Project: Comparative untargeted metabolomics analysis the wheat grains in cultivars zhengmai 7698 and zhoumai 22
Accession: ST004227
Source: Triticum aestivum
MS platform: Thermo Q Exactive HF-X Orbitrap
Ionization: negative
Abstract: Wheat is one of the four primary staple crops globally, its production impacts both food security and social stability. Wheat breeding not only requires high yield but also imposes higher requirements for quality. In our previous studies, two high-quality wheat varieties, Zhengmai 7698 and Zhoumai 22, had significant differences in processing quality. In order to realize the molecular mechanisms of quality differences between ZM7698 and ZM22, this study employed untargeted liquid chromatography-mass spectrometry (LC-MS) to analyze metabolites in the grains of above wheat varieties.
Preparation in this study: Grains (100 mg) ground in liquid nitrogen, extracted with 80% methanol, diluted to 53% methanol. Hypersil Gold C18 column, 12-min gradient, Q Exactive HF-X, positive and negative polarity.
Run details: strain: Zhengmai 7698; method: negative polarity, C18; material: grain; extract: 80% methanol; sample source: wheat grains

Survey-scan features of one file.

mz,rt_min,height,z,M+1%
504.366,9.24,1.5e6,-,-
221.602,9.24,1.5e6,-,-
240.059,9.24,1.3e6,-,-
504.228,9.24,1.1e6,-,-
504.345,9.25,2.5e6,-,-
652.588,9.25,1.4e6,1,40
275.202,9.25,1.4e6,-,-
830.264,9.25,1.3e6,-,-
793.385,9.25,1.3e6,-,-
473.291,9.25,1.0e6,-,-
816.621,9.26,7.8e6,1,50
972.255,9.26,6.9e6,1,30
725.397,9.26,6.3e6,1,39
679.391,9.26,5.5e6,1,38
654.604,9.26,3.7e6,1,40
606.511,9.26,2.1e6,-,-
575.410,9.26,1.3e6,1,50
363.254,9.26,1.1e6,-,-
397.135,9.26,1.0e6,-,-
1040.242,9.27,4.6e6,1,40
1108.230,9.27,3.0e6,1,49
453.201,9.27,2.6e6,1,31
157.011,9.27,2.3e6,-,-
770.299,9.27,1.5e6,-,-
489.358,9.27,1.1e6,-,-
898.251,9.27,1.1e6,-,-
904.268,9.28,7.4e6,1,46
951.527,9.28,2.1e6,1,74
1176.217,9.28,1.9e6,1,43
455.316,9.28,1.8e6,1,32
473.327,9.28,1.6e6,-,-
1244.202,9.28,1.1e6,-,-
121.028,9.29,7.7e6,-,-
115.919,9.29,4.0e6,-,-
469.332,9.29,3.1e6,1,31
395.291,9.29,2.6e6,-,-
621.437,9.29,1.9e6,1,47
760.558,9.29,1.5e6,1,42
283.228,9.29,1.4e6,-,-
717.525,9.29,1.4e6,-,-
